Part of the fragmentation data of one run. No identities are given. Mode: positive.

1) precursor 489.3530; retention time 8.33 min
mz 101.0732 intens 17 / mz 134.0916 intens 22 / mz 177.1134 intens 31 / mz 182.9921 intens 16 / mz 183.2130 intens 20 / mz 207.1025 intens 11 / mz 209.1155 intens 22 / mz 217.0229 intens 18 /
mz 233.1147 intens 70 / mz 234.1174 intens 14 / mz 245.2206 intens 12 / mz 249.1626 intens 14 / mz 250.8914 intens 14 / mz 251.1533 intens 21 / mz 259.2047 intens 12 / mz 279.1616 intens 21 /
mz 283.1418 intens 20 / mz 292.1870 intens 19 / mz 320.1862 intens 20 / mz 341.3460 intens 10 / mz 347.2138 intens 18 / mz 352.2042 intens 22 / mz 361.7157 intens 29 / mz 386.3620 intens 13 /
mz 404.3859 intens 10 / mz 436.3506 intens 17 / mz 453.3781 intens 13 / mz 459.2828 intens 16 / mz 478.8416 intens 18 / mz 480.2415 intens 15 / mz 486.2829 intens 16 / mz 487.3482 intens 14 /
mz 489.3512 intens 100

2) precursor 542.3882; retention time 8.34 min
mz 81.0324 intens 25 / mz 97.0594 intens 12 / mz 99.0750 intens 12 / mz 115.1113 intens 100 / mz 115.1404 intens 14 / mz 116.1142 intens 16 / mz 117.0917 intens 56 / mz 118.0969 intens 23 /
mz 173.1525 intens 55 / mz 175.1333 intens 49 / mz 175.1655 intens 15 / mz 210.1198 intens 12 / mz 210.1660 intens 13 / mz 214.1544 intens 31 / mz 221.1496 intens 18 / mz 231.1972 intens 27 /
mz 233.1728 intens 23 / mz 234.1792 intens 22 / mz 247.1423 intens 12 / mz 249.2013 intens 12 / mz 251.1830 intens 13 / mz 256.0912 intens 14 / mz 272.1948 intens 15 / mz 289.2350 intens 16 /
mz 291.2247 intens 16 / mz 303.1261 intens 13 / mz 307.2498 intens 15 / mz 329.2327 intens 13 / mz 351.2518 intens 13 / mz 365.2847 intens 12 / mz 409.1132 intens 13 / mz 429.2785 intens 20 /
mz 463.3928 intens 15 / mz 504.3834 intens 14 / mz 510.3899 intens 16 / mz 540.4926 intens 20

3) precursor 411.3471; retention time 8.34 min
mz 95.0860 intens 24 / mz 142.9408 intens 22 / mz 155.1084 intens 23 / mz 159.0996 intens 6 / mz 175.1101 intens 23 / mz 243.2910 intens 13 / mz 253.1867 intens 20 / mz 308.3213 intens 14 /
mz 335.7946 intens 16 / mz 365.2238 intens 12 / mz 366.4087 intens 15 / mz 378.4216 intens 21 / mz 383.2212 intens 18 / mz 393.3492 intens 23 / mz 394.4124 intens 10 / mz 396.4236 intens 36 /
mz 396.4717 intens 16 / mz 409.0931 intens 14 / mz 409.1978 intens 19 / mz 409.3469 intens 11 / mz 411.3422 intens 100

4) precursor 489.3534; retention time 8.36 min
mz 101.0712 intens 17 / mz 109.0782 intens 20 / mz 213.1619 intens 9 / mz 233.1100 intens 28 / mz 233.1606 intens 14 / mz 234.1196 intens 15 / mz 235.1200 intens 12 / mz 235.1414 intens 9 /
mz 245.1148 intens 15 / mz 245.1366 intens 21 / mz 249.0682 intens 28 / mz 285.9033 intens 12 / mz 303.2720 intens 15 / mz 305.1299 intens 38 / mz 337.1172 intens 13 / mz 342.3441 intens 10 /
mz 345.1909 intens 13 / mz 355.3358 intens 12 / mz 361.1480 intens 9 / mz 361.1912 intens 21 / mz 362.2012 intens 12 / mz 417.2491 intens 11 / mz 418.2636 intens 10 / mz 419.2599 intens 10 /
mz 451.2353 intens 11 / mz 451.3749 intens 9 / mz 453.3487 intens 11 / mz 454.3500 intens 10 / mz 456.3600 intens 11 / mz 473.3179 intens 62 / mz 474.3181 intens 18 / mz 480.3247 intens 13 /
mz 481.2810 intens 12 / mz 487.3279 intens 20 / mz 487.3730 intens 16 / mz 489.3561 intens 100

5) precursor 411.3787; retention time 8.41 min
mz 95.0939 intens 17 / mz 109.1017 intens 93 / mz 109.1198 intens 17 / mz 110.1040 intens 30 / mz 111.1198 intens 20 / mz 123.1161 intens 19 / mz 127.1123 intens 33 / mz 133.1046 intens 19 /
mz 145.1087 intens 17 / mz 149.1231 intens 20 / mz 151.1411 intens 24 / mz 157.0991 intens 19 / mz 159.1189 intens 26 / mz 160.1162 intens 18 / mz 163.1112 intens 44 / mz 175.1463 intens 22 /
mz 177.1346 intens 16 / mz 179.1450 intens 19 / mz 184.1390 intens 17 / mz 185.1375 intens 24 / mz 187.1454 intens 30 / mz 193.2313 intens 20 / mz 200.1577 intens 18 / mz 203.1837 intens 19 /
mz 213.1664 intens 30 / mz 227.1855 intens 36 / mz 231.9733 intens 19 / mz 241.1859 intens 17 / mz 255.2115 intens 24 / mz 287.2317 intens 18 / mz 353.3275 intens 18 / mz 379.4145 intens 18 /
mz 395.3650 intens 100 / mz 396.3704 intens 37 / mz 396.4190 intens 35 / mz 409.3392 intens 18

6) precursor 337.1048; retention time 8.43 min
mz 107.0661 intens 10 / mz 121.0326 intens 8 / mz 127.1079 intens 9 / mz 133.0884 intens 11 / mz 138.1416 intens 8 / mz 163.1548 intens 5 / mz 213.0345 intens 13 / mz 222.2207 intens 8 /
mz 261.2358 intens 7 / mz 268.2752 intens 13 / mz 275.8383 intens 2 / mz 300.1525 intens 5 / mz 303.3108 intens 8 / mz 304.3105 intens 6 / mz 315.2318 intens 2 / mz 319.1866 intens 7 /
mz 321.3199 intens 11 / mz 322.3109 intens 9 / mz 335.2010 intens 11 / mz 337.1044 intens 100

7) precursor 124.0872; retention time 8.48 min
mz 76.0018 intens 15 / mz 124.0868 intens 100

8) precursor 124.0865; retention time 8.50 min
mz 123.0888 intens 33 / mz 124.0370 intens 11 / mz 124.0636 intens 5 / mz 124.0871 intens 100

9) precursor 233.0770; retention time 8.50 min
mz 122.9526 intens 5 / mz 127.8272 intens 5 / mz 190.2091 intens 11 / mz 215.1203 intens 22 / mz 233.0790 intens 100

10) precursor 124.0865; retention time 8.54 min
mz 123.0826 intens 15 / mz 124.0153 intens 21 / mz 124.0347 intens 25 / mz 124.0872 intens 100

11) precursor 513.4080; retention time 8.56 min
mz 125.0346 intens 10 / mz 125.0947 intens 17 / mz 129.0547 intens 9 / mz 150.1020 intens 13 / mz 156.0969 intens 15 / mz 167.2108 intens 3 / mz 168.1185 intens 9 / mz 173.0761 intens 15 /
mz 185.9482 intens 15 / mz 195.1373 intens 13 / mz 209.0989 intens 16 / mz 210.1225 intens 16 / mz 221.1168 intens 14 / mz 227.1271 intens 16 / mz 238.1432 intens 15 / mz 256.1547 intens 20 /
mz 257.1757 intens 11 / mz 267.1583 intens 13 / mz 272.2635 intens 9 / mz 291.1595 intens 13 / mz 337.2958 intens 11 / mz 430.3763 intens 10 / mz 468.3619 intens 16 / mz 479.3685 intens 9 /
mz 480.3676 intens 12 / mz 481.2933 intens 10 / mz 493.3785 intens 10 / mz 494.4008 intens 8 / mz 511.3458 intens 10 / mz 511.3886 intens 14 / mz 511.4210 intens 15 / mz 513.4131 intens 100

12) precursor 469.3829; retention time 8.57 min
mz 93.0674 intens 7 / mz 133.0833 intens 3 / mz 147.0749 intens 8 / mz 162.8897 intens 4 / mz 165.0880 intens 3 / mz 189.0570 intens 3 / mz 240.2655 intens 7 / mz 250.2576 intens 7 /
mz 270.2367 intens 4 / mz 285.2904 intens 4 / mz 328.1927 intens 4 / mz 422.3989 intens 3 / mz 450.4060 intens 4 / mz 451.3655 intens 4 / mz 451.7426 intens 4 / mz 452.3692 intens 4 /
mz 466.0807 intens 5 / mz 466.2140 intens 6 / mz 466.3473 intens 3 / mz 466.4419 intens 4 / mz 466.4720 intens 7 / mz 466.5337 intens 14 / mz 466.7086 intens 7 / mz 467.0572 intens 3 /
mz 467.3898 intens 6 / mz 467.5334 intens 18 / mz 467.7460 intens 3 / mz 469.3849 intens 100

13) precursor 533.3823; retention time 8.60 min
mz 135.1150 intens 16 / mz 205.1895 intens 21 / mz 213.2023 intens 14 / mz 251.0994 intens 27 / mz 267.0639 intens 18 / mz 275.1219 intens 30 / mz 277.1386 intens 15 / mz 280.2593 intens 23 /
mz 282.2409 intens 17 / mz 294.1473 intens 12 / mz 296.2482 intens 17 / mz 297.2637 intens 17 / mz 298.2740 intens 15 / mz 306.1638 intens 23 / mz 306.2126 intens 19 / mz 307.0844 intens 17 /
mz 311.2865 intens 23 / mz 319.2281 intens 25 / mz 337.1057 intens 16 / mz 357.2637 intens 17 / mz 371.1272 intens 13 / mz 375.1947 intens 17 / mz 389.2520 intens 23 / mz 389.3031 intens 19 /
mz 394.3449 intens 16 / mz 395.2114 intens 14 / mz 433.3934 intens 12 / mz 481.3284 intens 15 / mz 507.3391 intens 22 / mz 517.3959 intens 23 / mz 517.4684 intens 23 / mz 531.3645 intens 55 /
mz 533.3815 intens 100

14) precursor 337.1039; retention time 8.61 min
mz 97.1026 intens 10 / mz 124.0834 intens 8 / mz 146.1177 intens 9 / mz 163.1516 intens 8 / mz 215.0295 intens 5 / mz 279.1215 intens 5 / mz 297.3290 intens 6 / mz 298.3016 intens 11 /
mz 319.2958 intens 8 / mz 335.1808 intens 7 / mz 337.1055 intens 100

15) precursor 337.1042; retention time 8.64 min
mz 146.0938 intens 5 / mz 156.1420 intens 4 / mz 164.0944 intens 5 / mz 179.0509 intens 4 / mz 181.1006 intens 4 / mz 225.0913 intens 3 / mz 242.8317 intens 4 / mz 255.2349 intens 3 /
mz 257.0676 intens 3 / mz 321.1993 intens 3 / mz 321.3064 intens 5 / mz 322.1887 intens 8 / mz 335.1722 intens 4 / mz 335.2217 intens 5 / mz 337.1059 intens 100

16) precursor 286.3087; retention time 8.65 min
mz 97.1007 intens 51 / mz 115.9641 intens 40 / mz 184.1606 intens 80 / mz 207.1944 intens 44 / mz 228.2063 intens 42 / mz 242.9372 intens 11 / mz 244.0590 intens 38 / mz 251.1629 intens 53 /
mz 261.8826 intens 45 / mz 262.8891 intens 42 / mz 263.8910 intens 27 / mz 267.1946 intens 40 / mz 279.9096 intens 47 / mz 284.2977 intens 29 / mz 284.3229 intens 22 / mz 286.3101 intens 100

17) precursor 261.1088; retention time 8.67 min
mz 159.0798 intens 22 / mz 166.0699 intens 17 / mz 177.0898 intens 19 / mz 191.1415 intens 41 / mz 227.0618 intens 19 / mz 261.1095 intens 100

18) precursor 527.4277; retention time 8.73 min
mz 87.0416 intens 7 / mz 109.0991 intens 10 / mz 113.0575 intens 9 / mz 117.0864 intens 7 / mz 127.0022 intens 7 / mz 141.0922 intens 8 / mz 147.0656 intens 11 / mz 173.0687 intens 10 /
mz 173.1526 intens 7 / mz 185.1105 intens 11 / mz 190.8992 intens 10 / mz 193.1179 intens 13 / mz 207.2118 intens 9 / mz 223.0970 intens 8 / mz 233.1517 intens 8 / mz 268.2603 intens 10 /
mz 272.2642 intens 7 / mz 277.2189 intens 8 / mz 284.1921 intens 10 / mz 323.1225 intens 9 / mz 332.7730 intens 9 / mz 382.3451 intens 7 / mz 382.3723 intens 7 / mz 424.8591 intens 7 /
mz 454.8302 intens 10 / mz 491.4000 intens 9 / mz 508.4623 intens 7 / mz 510.4086 intens 7 / mz 524.3476 intens 11 / mz 524.4149 intens 13 / mz 524.5060 intens 11 / mz 524.6038 intens 13 /
mz 525.3630 intens 15 / mz 525.4315 intens 10 / mz 525.6104 intens 8 / mz 527.4272 intens 100

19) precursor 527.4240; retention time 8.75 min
mz 83.0474 intens 11 / mz 117.0778 intens 7 / mz 135.1039 intens 9 / mz 190.8966 intens 6 / mz 193.1274 intens 7 / mz 199.1476 intens 9 / mz 205.1216 intens 5 / mz 240.2692 intens 9 /
mz 253.1777 intens 7 / mz 254.2435 intens 7 / mz 267.1624 intens 6 / mz 281.1521 intens 10 / mz 286.1732 intens 6 / mz 300.2869 intens 7 / mz 326.2986 intens 6 / mz 338.3291 intens 6 /
mz 382.3726 intens 7 / mz 400.3761 intens 7 / mz 416.3601 intens 7 / mz 425.3151 intens 6 / mz 467.3800 intens 10 / mz 468.3763 intens 5 / mz 478.6901 intens 7 / mz 490.7163 intens 6 /
mz 493.4376 intens 10 / mz 506.4663 intens 8 / mz 508.3953 intens 9 / mz 511.4443 intens 6 / mz 521.3505 intens 6 / mz 524.4301 intens 5 / mz 524.4836 intens 11 / mz 524.6036 intens 7 /
mz 525.3550 intens 7 / mz 525.4000 intens 5 / mz 525.8527 intens 5 / mz 527.4257 intens 100

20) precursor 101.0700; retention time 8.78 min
mz 100.5095 intens 26 / mz 101.0707 intens 100

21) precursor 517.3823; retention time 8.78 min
mz 105.0663 intens 14 / mz 119.0295 intens 13 / mz 149.1256 intens 14 / mz 173.0976 intens 6 / mz 174.1578 intens 12 / mz 195.1352 intens 14 / mz 195.1713 intens 11 / mz 233.1197 intens 39 /
mz 234.1187 intens 33 / mz 235.1317 intens 36 / mz 301.1260 intens 6 / mz 381.2324 intens 8 / mz 448.3049 intens 10 / mz 465.2138 intens 11 / mz 482.3308 intens 10 / mz 482.4358 intens 10 /
mz 497.3958 intens 10 / mz 502.4229 intens 7 / mz 514.5284 intens 6 / mz 515.0897 intens 6 / mz 515.3564 intens 14 / mz 515.5372 intens 11 / mz 517.3878 intens 100

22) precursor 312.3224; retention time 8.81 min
mz 99.0832 intens 19 / mz 105.0317 intens 31 / mz 111.0843 intens 29 / mz 162.9081 intens 22 / mz 211.1726 intens 17 / mz 270.2836 intens 26 / mz 276.1990 intens 20 / mz 277.1762 intens 20 /
mz 277.2193 intens 25 / mz 292.1981 intens 13 / mz 293.1998 intens 21 / mz 294.2112 intens 28 / mz 312.3262 intens 100

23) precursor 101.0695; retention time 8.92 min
mz 100.0807 intens 21 / mz 100.5115 intens 22 / mz 101.0701 intens 100

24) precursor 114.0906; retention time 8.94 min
mz 90.8030 intens 26 / mz 114.0929 intens 100

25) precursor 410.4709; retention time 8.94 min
mz 138.1344 intens 14 / mz 193.1539 intens 10 / mz 227.1698 intens 9 / mz 252.2785 intens 11 / mz 284.2526 intens 8 / mz 340.3025 intens 7 / mz 351.2860 intens 13 / mz 365.2892 intens 10 /
mz 393.3381 intens 7 / mz 408.2846 intens 10 / mz 408.4254 intens 14 / mz 410.4743 intens 100

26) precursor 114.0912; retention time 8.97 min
mz 97.0672 intens 17 / mz 114.0914 intens 100

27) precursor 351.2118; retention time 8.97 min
mz 183.1401 intens 24 / mz 213.1558 intens 26 / mz 255.0627 intens 12 / mz 277.1353 intens 22 / mz 311.2302 intens 18 / mz 333.1974 intens 27 / mz 333.2992 intens 18 / mz 349.1458 intens 20 /
mz 349.2076 intens 86 / mz 351.2125 intens 100

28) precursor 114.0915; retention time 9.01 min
mz 97.5545 intens 4 / mz 114.0915 intens 100

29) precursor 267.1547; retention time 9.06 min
mz 107.0639 intens 17 / mz 143.1054 intens 21 / mz 169.1664 intens 19 / mz 207.2205 intens 15 / mz 231.1371 intens 10 / mz 249.1568 intens 18 / mz 267.1586 intens 100

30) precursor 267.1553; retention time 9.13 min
mz 121.0654 intens 20 / mz 179.1018 intens 20 / mz 207.2149 intens 16 / mz 248.1678 intens 20 / mz 249.1450 intens 25 / mz 251.1823 intens 18 / mz 265.1092 intens 26 / mz 265.1417 intens 26 /
mz 267.1582 intens 100

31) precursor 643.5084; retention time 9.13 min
mz 115.0846 intens 18 / mz 115.1089 intens 15 / mz 117.1080 intens 24 / mz 173.1514 intens 26 / mz 195.1297 intens 19 / mz 202.9796 intens 14 / mz 231.1988 intens 15 / mz 233.1775 intens 14 /
mz 249.2041 intens 16 / mz 251.1728 intens 14 / mz 264.2636 intens 13 / mz 279.1989 intens 14 / mz 281.1856 intens 15 / mz 289.2370 intens 26 / mz 293.1996 intens 16 / mz 302.2122 intens 21 /
mz 324.2910 intens 14 / mz 347.1405 intens 14 / mz 351.3647 intens 13 / mz 361.2433 intens 15 / mz 366.2492 intens 20 / mz 389.2297 intens 16 / mz 406.4079 intens 13 / mz 427.2972 intens 14 /
mz 427.7954 intens 19 / mz 441.3748 intens 14 / mz 468.2386 intens 13 / mz 525.0495 intens 13 / mz 541.4203 intens 13 / mz 627.5129 intens 13 / mz 640.0970 intens 15 / mz 640.4391 intens 18 /
mz 640.9437 intens 17 / mz 641.1505 intens 16 / mz 641.5055 intens 15 / mz 643.5103 intens 100

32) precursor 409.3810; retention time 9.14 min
mz 74.9381 intens 10 / mz 107.0887 intens 40 / mz 137.1323 intens 33 / mz 149.1160 intens 30 / mz 170.1393 intens 41 / mz 177.1386 intens 46 / mz 186.2260 intens 24 / mz 187.1130 intens 36 /
mz 217.1937 intens 29 / mz 229.0348 intens 25 / mz 250.2489 intens 54 / mz 257.0393 intens 24 / mz 257.2309 intens 38 / mz 301.1054 intens 30 / mz 317.1617 intens 27 / mz 327.3068 intens 35 /
mz 348.8085 intens 19 / mz 349.2885 intens 21 / mz 365.2971 intens 29 / mz 377.2652 intens 25 / mz 392.3950 intens 32 / mz 407.2313 intens 22 / mz 409.3794 intens 100

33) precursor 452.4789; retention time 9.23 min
mz 93.0673 intens 18 / mz 200.1992 intens 17 / mz 212.1710 intens 17 / mz 217.0400 intens 11 / mz 228.2387 intens 12 / mz 250.2162 intens 11 / mz 257.2137 intens 22 / mz 284.8211 intens 17 /
mz 298.3080 intens 11 / mz 302.2004 intens 13 / mz 321.0912 intens 7 / mz 405.3908 intens 18 / mz 434.0481 intens 8 / mz 436.4453 intens 11 / mz 450.4560 intens 11 / mz 452.4793 intens 100

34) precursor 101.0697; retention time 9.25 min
mz 100.9245 intens 19 / mz 101.0698 intens 100

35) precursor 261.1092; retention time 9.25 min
mz 93.0689 intens 18 / mz 209.1470 intens 17 / mz 222.0615 intens 15 / mz 225.1377 intens 19 / mz 227.1562 intens 13 / mz 243.0971 intens 19 / mz 261.1108 intens 100

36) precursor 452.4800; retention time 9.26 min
mz 123.1197 intens 17 / mz 153.1223 intens 12 / mz 200.1958 intens 15 / mz 218.1615 intens 13 / mz 233.0680 intens 24 / mz 239.1482 intens 16 / mz 273.1569 intens 17 / mz 351.2611 intens 10 /
mz 435.3588 intens 22 / mz 448.7739 intens 8 / mz 452.4793 intens 100

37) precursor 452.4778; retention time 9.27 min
mz 200.2049 intens 9 / mz 228.2297 intens 8 / mz 229.2357 intens 6 / mz 243.1756 intens 11 / mz 247.1262 intens 8 / mz 255.0052 intens 11 / mz 256.2597 intens 7 / mz 263.0918 intens 9 /
mz 264.1685 intens 13 / mz 267.1515 intens 9 / mz 282.8264 intens 8 / mz 337.1046 intens 11 / mz 364.3749 intens 7 / mz 375.3071 intens 10 / mz 419.2567 intens 13 / mz 432.2411 intens 5 /
mz 446.7485 intens 9 / mz 449.6872 intens 6 / mz 450.2839 intens 11 / mz 450.4434 intens 12 / mz 452.4799 intens 100

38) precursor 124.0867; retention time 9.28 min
mz 114.0694 intens 6 / mz 124.0862 intens 100

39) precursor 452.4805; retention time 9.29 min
mz 125.1287 intens 7 / mz 197.1351 intens 7 / mz 197.1547 intens 11 / mz 199.0298 intens 12 / mz 200.2115 intens 10 / mz 228.2218 intens 3 / mz 228.7637 intens 4 / mz 228.8149 intens 4 /
mz 228.8511 intens 3 / mz 239.1533 intens 9 / mz 251.1225 intens 5 / mz 284.2882 intens 12 / mz 301.9978 intens 11 / mz 366.3828 intens 3 / mz 385.2444 intens 6 / mz 414.3799 intens 4 /
mz 419.2751 intens 6 / mz 433.2707 intens 9 / mz 452.4844 intens 100

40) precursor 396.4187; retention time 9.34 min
mz 101.0614 intens 11 / mz 152.1026 intens 11 / mz 154.0985 intens 4 / mz 160.9921 intens 13 / mz 172.0200 intens 13 / mz 209.1545 intens 11 / mz 214.1288 intens 11 / mz 230.1604 intens 14 /
mz 301.2887 intens 8 / mz 305.1727 intens 9 / mz 337.1033 intens 8 / mz 394.2356 intens 11 / mz 394.3463 intens 8 / mz 396.4186 intens 100

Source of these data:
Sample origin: Homo sapiens
MS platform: maXis
Preparation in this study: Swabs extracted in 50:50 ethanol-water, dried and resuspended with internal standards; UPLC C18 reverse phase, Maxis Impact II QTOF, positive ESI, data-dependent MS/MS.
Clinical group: healthy
Method: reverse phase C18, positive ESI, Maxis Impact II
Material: skin swab, armpit
Time: Week 12
Study: Lululemon clothes study
